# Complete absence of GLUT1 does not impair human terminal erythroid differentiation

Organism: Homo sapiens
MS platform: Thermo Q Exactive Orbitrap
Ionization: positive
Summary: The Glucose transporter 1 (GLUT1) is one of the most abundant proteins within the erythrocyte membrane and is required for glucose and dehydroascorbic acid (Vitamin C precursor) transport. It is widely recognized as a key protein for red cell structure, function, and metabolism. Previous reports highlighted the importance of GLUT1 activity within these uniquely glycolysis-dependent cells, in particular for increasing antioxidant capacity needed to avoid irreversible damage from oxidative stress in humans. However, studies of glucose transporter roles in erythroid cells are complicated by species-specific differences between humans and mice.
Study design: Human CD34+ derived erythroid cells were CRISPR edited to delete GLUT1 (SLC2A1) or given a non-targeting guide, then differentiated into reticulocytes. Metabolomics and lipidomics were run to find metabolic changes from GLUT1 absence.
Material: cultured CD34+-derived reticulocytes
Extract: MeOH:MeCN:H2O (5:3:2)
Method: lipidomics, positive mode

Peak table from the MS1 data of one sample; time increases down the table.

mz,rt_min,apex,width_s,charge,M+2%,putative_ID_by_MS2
256.2633,1.68,4.3e5,7,1,-,C16H34NO+
546.3553,1.68,3.4e5,5,1,-,LPC 20:3; C28H52NO7P [M+H]+
468.3896,1.68,2.1e5,9,1,-,
496.3394,1.70,2.6e7,5,1,5,
426.3573,1.70,3.4e6,5,1,-,C25H48NO4+
326.3779,1.70,2.5e6,5,1,-,
299.3055,1.70,1.9e6,5,1,-,
594.3761,1.70,1.2e6,4,1,-,
518.3214,1.70,9.9e5,5,1,-,LPC 16:0; C24H50NO7P [M+Na]+
282.2790,1.70,4.2e5,9,1,-,
327.3368,1.70,3.4e5,4,-,-,
277.1756,1.70,3.2e5,134,1,-,C12H25N2O5+
402.3575,1.70,2.2e5,5,-,-,
424.3630,1.70,1.7e5,9,1,-,
414.3575,1.73,4.3e5,4,1,-,C24H48NO4+
813.5207,1.73,4.3e5,4,1,-,
750.5253,1.73,2.8e5,4,1,-,
375.7666,1.73,2.7e5,4,2,-,
680.3764,1.73,2.0e5,5,-,-,
678.4333,1.73,1.8e5,7,1,-,
454.2925,1.75,3.3e6,5,1,-,LPE 16:0; C21H44NO7P [M+H]+
526.3140,1.75,2.3e6,4,1,-,
583.3238,1.75,1.4e6,4,-,-,
601.3343,1.75,7.6e5,5,1,-,
610.3346,1.75,7.1e5,5,-,-,
341.3048,1.75,5.5e5,5,1,-,
538.3143,1.75,3.3e5,5,-,-,
439.3415,1.75,2.6e5,4,-,-,
522.3555,1.77,4.6e6,7,1,5,C26H53NO7P+
475.2972,1.77,2.7e6,4,-,-,
624.3502,1.77,2.0e6,4,1,-,
552.3294,1.77,1.1e6,5,1,-,
596.3555,1.77,1.9e5,5,-,-,
330.3365,1.79,7.4e5,5,-,-,
636.4231,1.79,4.3e5,5,-,-,
482.4051,1.79,2.1e5,12,1,-,
256.2997,1.79,2.1e5,5,-,-,
251.0467,1.79,1.8e5,10,-,-,
530.3241,1.81,2.4e6,5,1,-,LPE 22:4; C27H48NO7P [M+H]+
747.4783,1.81,1.9e6,4,1,-,
360.3623,1.81,1.2e6,5,1,-,C25H46N [M]+
480.3085,1.81,1.2e6,7,1,-,LPE 18:1; C23H46NO7P [M+H]+
706.4515,1.81,1.1e6,5,1,10,
652.3820,1.81,5.0e5,5,1,-,
480.3447,1.81,4.8e5,5,1,-,
580.3611,1.81,4.4e5,9,1,-,
578.3452,1.81,3.8e5,5,1,-,
526.4312,1.81,1.9e5,12,1,-,
727.3792,1.81,1.6e5,7,-,-,
463.1305,1.84,3.4e5,4,-,-,
371.1012,1.84,3.3e5,10,1,-,
297.0824,1.84,2.8e5,5,-,-,
223.0636,1.84,2.5e5,5,-,-,
583.3771,1.84,2.1e5,5,2,-,
438.3788,1.84,2.0e5,10,1,-,
445.1201,1.84,1.7e5,4,-,-,
690.4571,1.86,2.2e6,4,1,-,
510.3555,1.86,2.1e6,8,1,5,
650.4388,1.86,1.4e6,5,1,-,
731.4836,1.86,8.4e5,4,1,-,
711.3854,1.86,1.8e5,4,-,-,
655.4205,1.86,1.7e5,5,-,-,
259.1692,1.88,4.8e5,7,-,-,C17H23O2+
680.4492,1.88,1.8e5,8,-,-,
606.4128,1.90,1.6e5,8,-,-,
428.3734,1.92,3.6e6,4,1,-,
309.3263,1.92,4.9e5,4,-,-,
564.3660,1.92,1.9e5,6,-,-,C28H55NO8P+
562.3504,1.92,1.7e5,4,-,-,
464.3136,1.94,1.1e6,4,1,-,
270.3153,1.94,5.2e5,6,1,-,
688.4416,1.94,3.4e5,4,-,-,
466.3299,1.94,2.3e5,4,-,-,
286.3102,1.97,3.1e5,5,-,-,
746.4826,1.99,1.7e6,4,1,12,
622.4069,1.99,5.3e5,4,1,-,C31H61NO9P [M]+
532.3395,1.99,4.8e5,6,1,-,LPE 22:3; C27H50NO7P [M+H]+
608.3921,1.99,2.5e5,10,-,-,
788.5103,1.99,2.5e5,5,-,-,
566.3813,1.99,2.3e5,5,1,-,
496.4204,1.99,2.0e5,9,1,-,
524.3705,2.01,7.8e7,5,1,5,
546.3523,2.01,2.9e6,5,1,-,
655.4193,2.01,1.1e6,4,1,-,
562.3263,2.01,9.4e5,4,-,-,
259.1689,2.01,7.8e5,5,1,-,C17H23O2+
452.3944,2.01,2.3e5,6,1,-,
430.3890,2.01,1.8e5,5,-,-,
850.5789,2.01,1.7e5,8,1,-,
184.0730,2.01,1.6e5,8,-,-,
808.5681,2.03,2.5e6,5,1,13,
256.2631,2.03,1.7e6,9,1,-,
580.3603,2.03,1.4e6,5,-,-,
713.4723,2.03,2.9e5,5,-,-,
672.4459,2.03,2.7e5,5,1,-,
830.5513,2.03,2.1e5,6,1,-,
703.5372,2.03,2.0e5,4,-,-,
566.3447,2.03,1.9e5,4,1,-,
674.4616,2.05,3.2e7,5,1,-,
715.4879,2.05,1.4e7,5,1,12,
482.3236,2.05,2.4e6,4,1,-,
267.1223,2.05,1.3e6,5,-,-,
323.1848,2.05,1.1e6,5,-,-,
354.3362,2.05,5.4e5,6,1,-,C22H44NO2+
664.4540,2.05,3.4e5,6,1,-,
602.3765,2.05,2.5e5,6,-,-,
690.4564,2.05,2.0e5,9,-,-,
550.3865,2.05,1.9e5,5,-,-,
412.3894,2.07,1.4e6,6,1,4,
336.3257,2.07,3.7e5,6,1,-,C22H42NO+
806.5527,2.07,2.1e5,8,1,-,
554.1761,2.09,1.1e6,4,1,-,
371.1013,2.09,1.1e6,5,1,-,
678.4704,2.09,5.7e5,8,1,9,
358.3679,2.09,5.3e5,4,-,-,
430.2711,2.09,5.1e5,5,1,-,
488.3242,2.09,3.1e5,5,-,-,
714.4779,2.09,2.3e5,9,-,-,
519.3435,2.09,2.1e5,5,-,-,
353.2663,2.09,1.9e5,4,-,-,
223.0635,2.09,1.7e5,5,-,-,
431.0680,2.09,1.6e5,5,-,-,
510.3922,2.12,1.2e6,4,-,-,LPC O-18:0; C26H56NO6P [M+H]+
788.5428,2.12,4.2e5,9,1,-,
538.3869,2.12,4.1e5,8,1,-,LPC 19:0; C27H56NO7P [M+H]+
508.3765,2.12,3.6e5,5,-,-,
282.2792,2.12,3.1e5,5,-,-,
564.3662,2.14,3.2e5,5,-,-,
860.5282,2.14,2.3e5,14,1,-,
466.3294,2.16,2.4e6,4,-,-,
858.5127,2.16,1.7e5,5,1,-,
551.3857,2.16,1.7e5,7,-,-,
692.4858,2.16,1.6e5,7,-,-,
592.3975,2.18,2.6e5,7,-,-,
878.6108,2.20,3.2e5,8,1,15,
832.5681,2.20,1.9e5,20,1,-,
836.6005,2.23,3.0e6,4,1,15,
594.4131,2.23,7.2e5,5,1,-,
578.3819,2.25,6.9e5,4,-,-,
552.4025,2.25,3.4e5,4,-,-,LPC 20:0; C28H58NO7P [M+H]+
363.2529,2.25,2.6e5,8,1,-,
760.5482,2.25,1.9e5,8,1,-,
834.5840,2.27,3.0e5,8,1,-,
444.3797,2.27,1.7e5,5,-,-,
463.3780,2.27,1.7e5,5,-,-,
790.5583,2.29,3.2e6,5,1,13,
812.5416,2.29,2.0e5,9,-,-,
608.4285,2.29,1.7e5,5,-,-,C31H63NO8P+
284.2947,2.31,1.8e6,5,1,-,
628.1944,2.31,1.1e6,4,1,39,
669.2209,2.31,1.0e6,4,-,-,
788.5427,2.33,1.3e6,7,1,-,
1023.6507,2.33,3.2e5,4,1,-,
592.4331,2.33,1.6e5,5,-,-,
401.3412,2.36,1.3e7,5,1,-,
367.3358,2.36,3.2e6,5,1,-,
385.3463,2.36,8.4e5,7,1,-,
519.3433,2.36,2.2e5,7,-,-,
310.3103,2.36,1.8e5,5,-,-,
622.4440,2.38,8.9e5,5,1,-,PC 24:0; C32H64NO8P [M+H]+
804.5746,2.38,3.8e5,10,1,-,
814.5580,2.38,3.3e5,10,1,-,
860.5997,2.40,3.9e5,10,1,-,
391.2838,2.44,3.3e7,5,1,4,
449.3370,2.44,7.9e6,6,1,5,
149.0232,2.44,6.7e6,4,1,-,
413.2657,2.44,4.1e6,5,1,4,
279.1588,2.44,3.3e6,6,1,-,
209.0807,2.44,3.0e6,6,1,-,
191.0701,2.44,2.9e6,6,1,-,C11H11O3+
429.2398,2.44,1.8e6,5,1,7,
478.3888,2.44,1.6e6,6,1,-,
167.0337,2.44,1.6e6,6,1,-,
436.3418,2.44,8.4e5,5,1,-,
810.5272,2.44,5.3e5,9,1,-,
251.1276,2.44,4.0e5,6,1,-,C14H19O4+
403.3578,2.44,3.6e5,8,-,-,
858.5843,2.44,3.5e5,20,1,-,
802.5577,2.44,3.2e5,10,1,-,
770.5318,2.44,2.9e5,6,1,-,
261.1483,2.44,2.7e5,4,-,-,
826.5214,2.44,2.5e5,5,1,-,
464.3721,2.44,1.8e5,5,-,-,
818.5892,2.46,9.1e6,5,1,13,
371.3153,2.46,3.3e6,5,1,-,Di(2-ethylhexyl) adipate; C22H42O4 [M+H]+
383.3305,2.46,3.0e6,5,1,-,
756.5527,2.46,5.9e5,9,1,-,PC 34:3; C42H78NO8P [M+H]+
840.5721,2.46,5.2e5,8,1,-,
388.3419,2.46,2.6e5,5,-,-,C22H42O4 [M+NH4]+
744.5519,2.46,2.4e5,6,1,-,
885.5475,2.46,2.4e5,6,-,-,
876.6419,2.46,2.3e5,5,-,-,
758.5316,2.46,2.1e5,9,1,-,
844.5329,2.46,2.0e5,9,1,-,
800.5416,2.46,1.7e5,14,-,-,
760.5470,2.46,1.7e5,10,-,-,
798.5263,2.46,1.6e5,12,1,-,
774.5629,2.49,4.0e6,9,1,-,
772.5476,2.49,3.0e6,9,1,-,
743.2392,2.49,1.3e6,4,-,-,
702.2127,2.49,1.2e6,4,1,-,
636.4593,2.49,1.2e6,5,1,-,PC 25:0; C33H66NO8P [M+H]+
1007.6551,2.49,9.8e5,5,1,22,
312.3257,2.49,7.1e5,4,-,-,
298.3102,2.49,5.3e5,4,-,-,
966.6286,2.49,3.7e5,5,1,-,
259.1902,2.49,3.0e5,5,-,-,
368.4249,2.49,3.0e5,8,1,-,
429.3687,2.49,2.6e5,5,-,-,
816.5736,2.51,1.5e6,8,1,-,
950.6340,2.51,1.2e6,5,1,-,
991.6605,2.51,9.3e5,5,1,-,
796.5465,2.51,4.2e5,8,1,-,
742.5370,2.51,2.7e5,8,1,-,
259.1691,2.51,2.0e5,6,-,-,
844.6046,2.55,2.3e5,10,1,26,
714.5062,2.55,2.3e5,5,-,-,
836.5432,2.55,2.1e5,7,1,-,
754.5011,2.55,2.0e5,5,1,-,
338.3415,2.57,5.5e6,5,1,-,
650.4751,2.57,2.9e6,5,1,-,PC 26:0; C34H68NO8P [M+H]+
832.5114,2.57,1.1e6,4,-,-,
776.5758,2.57,8.4e5,12,1,11,
758.5678,2.57,2.5e5,8,1,-,
788.5782,2.57,2.2e5,9,1,16,
396.3946,2.57,1.6e5,5,-,-,
1007.6619,2.59,2.9e5,5,-,-,
798.5631,2.62,1.2e6,10,1,-,C44H81NO9P+
419.3152,2.62,1.0e6,8,1,-,
838.5584,2.62,4.6e5,5,-,-,
862.5590,2.62,3.8e5,5,1,-,
477.3686,2.62,3.7e5,8,1,-,
361.2734,2.62,2.5e5,10,1,-,C23H37O3+
808.5116,2.62,2.4e5,7,1,-,
822.5633,2.62,2.0e5,13,1,-,
800.5782,2.64,9.6e5,16,-,-,
738.5060,2.64,3.5e5,9,-,-,
337.2734,2.64,3.2e5,9,-,-,
369.3514,2.64,3.1e5,5,1,-,
824.5785,2.64,2.8e5,14,1,-,
784.5841,2.64,2.7e5,9,1,26,
858.5268,2.64,2.4e5,5,1,-,
782.5684,2.64,2.0e5,12,1,-,
764.5209,2.64,2.0e5,9,1,-,
719.5689,2.64,1.7e5,5,-,-,
934.6386,2.66,6.1e6,4,1,-,
975.6651,2.66,4.8e6,5,1,-,
132.1383,2.66,2.6e6,75,-,-,
802.5940,2.66,1.3e6,8,1,18,C44H85NO9P+
784.5111,2.66,7.3e5,4,-,-,PS 36:4; C42H74NO10P [M+H]+
834.5265,2.66,4.1e5,6,1,-,
864.5732,2.66,3.3e5,5,1,-,
722.5107,2.66,2.9e5,9,1,-,
756.5165,2.66,1.9e5,12,1,-,
687.5428,2.66,1.9e5,4,-,-,
599.5024,2.66,1.8e5,5,-,-,
249.2534,2.66,1.8e5,35,-,-,
366.3727,2.68,3.5e5,4,-,-,
387.2890,2.68,3.1e5,10,1,-,
888.5735,2.68,2.9e5,6,1,-,
840.5737,2.68,2.7e5,8,1,-,
433.3309,2.68,2.7e5,6,-,-,
748.5258,2.68,2.4e5,9,1,-,
363.2890,2.68,1.7e5,9,1,-,
782.5316,2.68,1.6e5,21,-,-,
675.5428,2.70,1.3e7,5,1,-,SM 32:1;O2; C37H75N2O6P [M+H]+
810.5267,2.70,4.7e6,5,1,-,
801.5822,2.70,4.5e5,16,-,-,
890.5883,2.70,3.0e5,6,1,-,
625.5183,2.70,3.0e5,5,-,-,
828.6084,2.70,2.4e5,9,1,-,
842.5793,2.72,6.3e5,4,1,-,
798.5274,2.72,5.9e5,5,-,-,PS 37:4; C43H76NO10P [M+H]+
801.5500,2.72,4.1e5,6,-,-,
339.2891,2.72,2.7e5,9,-,-,C21H39O3+
389.3047,2.72,2.5e5,10,1,-,
701.5582,2.75,1.2e7,5,1,-,SM 34:2;O2; C39H77N2O6P [M+H]+
153.1385,2.75,9.0e5,80,-,-,
704.5216,2.75,3.9e5,5,-,-,PC 30:1; C38H74NO8P [M+H]+
723.4862,2.75,2.4e5,4,1,-,
728.5218,2.75,1.7e5,8,-,-,C38H76NNaO8P+
836.5421,2.77,2.2e6,5,1,-,PS 40:6; C46H78NO10P [M+H]+
429.3723,2.77,1.5e6,4,-,-,C29H49O2+
862.5578,2.77,9.7e5,5,1,-,C48H81NO10P+
383.3303,2.77,8.0e5,5,1,-,
447.3463,2.77,5.8e5,8,1,-,
778.5369,2.77,5.6e5,5,1,-,PC 36:6; C44H76NO8P [M+H]+
826.5941,2.77,5.3e5,10,1,-,
858.5238,2.77,1.9e5,5,-,-,
689.5582,2.79,3.5e6,4,1,10,
754.5368,2.79,3.5e6,4,1,-,
730.5368,2.79,2.9e6,8,1,-,
627.5337,2.79,1.8e6,4,1,-,
1267.8329,2.79,9.0e5,5,1,40,
788.5898,2.79,7.9e5,4,1,-,
1283.8279,2.79,7.8e5,5,1,33,
727.5737,2.79,5.0e5,5,-,-,SM 36:3;O2; C41H79N2O6P [M+H]+
887.5620,2.79,3.3e5,5,-,-,
812.5421,2.81,2.7e7,5,1,13,
834.5239,2.81,1.2e6,5,1,-,
505.3995,2.81,5.3e5,8,1,-,
737.4987,2.81,4.2e5,5,-,-,
826.5574,2.81,3.8e5,4,-,-,
736.4900,2.81,3.5e5,5,-,-,
888.5708,2.81,3.2e5,6,-,-,
341.3045,2.81,1.6e5,6,-,-,
780.5521,2.83,7.5e6,5,1,-,
838.6042,2.83,1.5e6,5,1,-,
802.5352,2.83,2.6e5,4,-,-,C44H78NNaO8P+
703.5733,2.85,5.1e7,5,1,10,
706.5365,2.85,6.6e6,4,-,-,PC 30:0; C38H76NO8P [M+H]+
756.5519,2.85,6.3e6,6,1,-,
462.1457,2.85,3.9e6,5,1,-,
838.5570,2.85,3.4e6,6,1,-,
445.1192,2.85,2.7e6,5,-,-,
744.5520,2.85,2.3e6,5,1,-,C41H79NO8P+
738.5052,2.85,1.9e6,6,1,-,
768.5522,2.85,1.9e6,5,1,-,
814.6044,2.85,1.5e6,5,1,-,
864.5727,2.85,6.3e5,5,1,-,
1271.8275,2.85,2.5e5,6,1,-,
860.5391,2.85,2.2e5,6,-,-,
728.5193,2.85,2.0e5,8,1,-,
776.5802,2.85,1.7e5,6,-,-,
856.5819,2.87,3.9e5,5,1,-,C48H84NNaO8P+
519.3426,2.87,3.8e5,11,1,-,
1250.8248,2.87,3.2e5,5,-,-,
459.2848,2.87,1.7e5,19,-,-,
732.5520,2.89,2.2e7,5,1,11,
806.5671,2.89,1.9e7,6,1,-,C46H81NO8P+
729.5888,2.89,5.3e6,5,1,-,SM 36:2;O2; C41H81N2O6P [M+H]+
864.6199,2.89,5.2e6,5,1,-,
790.6047,2.89,4.9e6,4,1,-,
832.5825,2.89,2.2e6,5,1,-,
1251.8366,2.89,1.7e6,5,-,-,
770.5658,2.89,9.8e5,5,1,-,
794.5659,2.89,7.9e5,5,1,-,C45H81NO8P+
828.5493,2.89,7.0e5,4,1,-,
890.6355,2.89,6.9e5,4,1,-,
714.5047,2.89,6.3e5,5,1,-,
1226.8064,2.89,5.1e5,5,1,35,
369.3507,2.89,3.1e5,5,1,-,
728.5576,2.89,2.0e5,5,-,-,
782.5670,2.91,2.5e8,5,1,30,
758.5674,2.91,2.0e8,4,1,-,PC 34:2; C42H80NO8P [M+H]+
840.6198,2.91,3.0e7,5,1,-,
816.6199,2.91,1.7e7,4,1,-,
804.5489,2.91,5.7e6,5,1,-,
764.5208,2.91,3.1e6,7,1,-,
1210.8095,2.91,2.1e6,5,1,27,
184.0729,2.91,1.8e6,14,-,-,
820.5226,2.91,1.7e6,5,1,-,C42H81KNNaO8P+
796.5230,2.91,1.3e6,4,1,-,
720.5516,2.91,1.1e6,5,-,-,PC 31:0; C39H78NO8P [M+H]+
717.5884,2.91,5.2e5,5,-,-,
814.5353,2.91,4.1e5,4,-,-,
808.5822,2.94,3.4e7,5,1,-,
866.6347,2.94,3.9e6,6,1,-,
790.5355,2.94,1.6e6,5,1,-,
690.5047,2.94,8.0e5,5,-,-,
858.5982,2.94,7.3e5,5,1,-,
831.5693,2.94,4.2e5,5,-,-,
722.5108,2.94,4.0e5,4,-,-,
846.5368,2.94,2.3e5,5,-,-,
1208.7949,2.94,2.2e5,7,1,-,
740.5206,2.96,4.3e7,5,1,12,
746.5674,2.96,4.1e6,5,1,-,
834.5979,2.96,3.8e6,6,1,-,PC 40:6; C48H84NO8P [M+H]+
716.5210,2.96,2.8e6,5,-,-,
762.5027,2.96,1.5e6,7,1,-,
599.5022,2.96,1.1e6,6,-,-,
790.5715,2.96,8.2e5,7,1,-,
892.6505,2.96,7.0e5,5,1,-,
816.5516,2.96,5.5e5,5,1,-,
804.6172,2.96,4.3e5,6,-,-,
1255.8312,2.96,2.6e5,5,-,-,
820.5789,2.96,1.6e5,5,-,-,
734.5677,2.98,2.3e7,4,1,11,
766.5362,2.98,1.9e7,5,1,-,C43H77NO8P+
766.5722,2.98,8.2e6,5,1,-,PC O-36:5; C44H80NO7P [M+H]+
796.5824,2.98,6.2e6,4,1,14,
818.6024,2.98,4.3e6,5,1,-,PC O-40:7; C48H84NO7P [M+H]+
772.5826,2.98,3.8e6,5,1,-,
742.5725,2.98,2.0e6,4,1,-,
748.5260,2.98,1.4e6,5,1,-,
731.6043,2.98,1.2e6,5,1,-,
824.6254,2.98,9.7e5,7,-,-,
860.6133,2.98,8.5e5,6,1,-,PC 42:7; C50H86NO8P [M+H]+
756.5493,2.98,7.7e5,5,-,-,
876.6561,2.98,5.1e5,5,1,-,
830.6348,2.98,4.2e5,7,-,-,
760.5828,3.00,2.5e8,4,1,12,PC 34:1; C42H82NO8P [M+H]+
536.1642,3.00,2.3e7,4,1,31,
768.5875,3.00,2.0e7,5,1,18,
792.5874,3.00,1.2e7,5,1,-,
744.5883,3.00,3.8e6,8,1,-,
792.5511,3.00,2.0e6,6,1,-,
816.5858,3.00,1.8e6,6,1,-,
826.6407,3.00,1.7e6,5,-,-,
850.6408,3.00,1.1e6,5,1,-,
